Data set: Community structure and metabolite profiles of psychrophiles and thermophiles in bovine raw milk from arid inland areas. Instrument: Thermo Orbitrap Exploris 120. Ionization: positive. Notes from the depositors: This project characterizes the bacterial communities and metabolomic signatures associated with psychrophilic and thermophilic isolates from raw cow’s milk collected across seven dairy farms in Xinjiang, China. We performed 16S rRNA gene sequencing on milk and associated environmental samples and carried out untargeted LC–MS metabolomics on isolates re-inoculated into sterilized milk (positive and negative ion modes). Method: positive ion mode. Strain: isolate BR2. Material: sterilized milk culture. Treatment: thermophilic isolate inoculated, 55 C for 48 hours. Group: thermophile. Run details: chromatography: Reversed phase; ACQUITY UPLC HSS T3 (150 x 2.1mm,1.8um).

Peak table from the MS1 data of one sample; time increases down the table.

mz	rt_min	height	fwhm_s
715.8273	0.73	1.1e5	1
635.3796	0.73	1.1e5	1
745.3469	0.73	1.0e5	1
346.9537	0.73	1.0e5	1
210.9783	0.73	9.8e4	1
654.7872	0.73	8.2e4	2
918.7854	0.73	8.0e4	1
760.8212	0.73	7.8e4	2
321.8979	0.73	7.0e4	1
786.8271	0.74	4.9e5	2
310.9138	0.74	3.4e5	2
185.1154	0.74	3.4e5	4
922.8032	0.74	3.4e5	1
281.9054	0.74	3.4e5	3
174.9385	0.74	3.4e5	2
990.7912	0.74	2.7e5	1
411.8666	0.74	2.5e5	2
184.8895	0.74	2.2e5	3
128.0685	0.74	2.1e5	2
106.9508	0.74	2.0e5	2
388.8528	0.74	1.7e5	2
456.8414	0.74	1.6e5	2
374.8836	0.74	1.6e5	2
359.2415	0.74	1.6e5	4
547.8424	0.74	1.5e5	2
642.8650	0.74	1.5e5	1
414.9414	0.74	1.5e5	1
757.8173	0.74	1.4e5	2
839.3424	0.74	1.4e5	1
825.8038	0.74	1.3e5	2
485.8680	0.74	1.2e5	2
660.8039	0.74	1.2e5	2
749.8230	0.74	1.1e5	1
193.1317	0.74	1.0e5	4
961.7784	0.74	9.4e4	1
618.9041	0.74	9.3e4	1
258.9002	0.74	8.6e4	1
216.9233	0.74	8.6e4	2
277.9110	0.74	8.0e4	2
932.7543	0.74	7.2e4	1
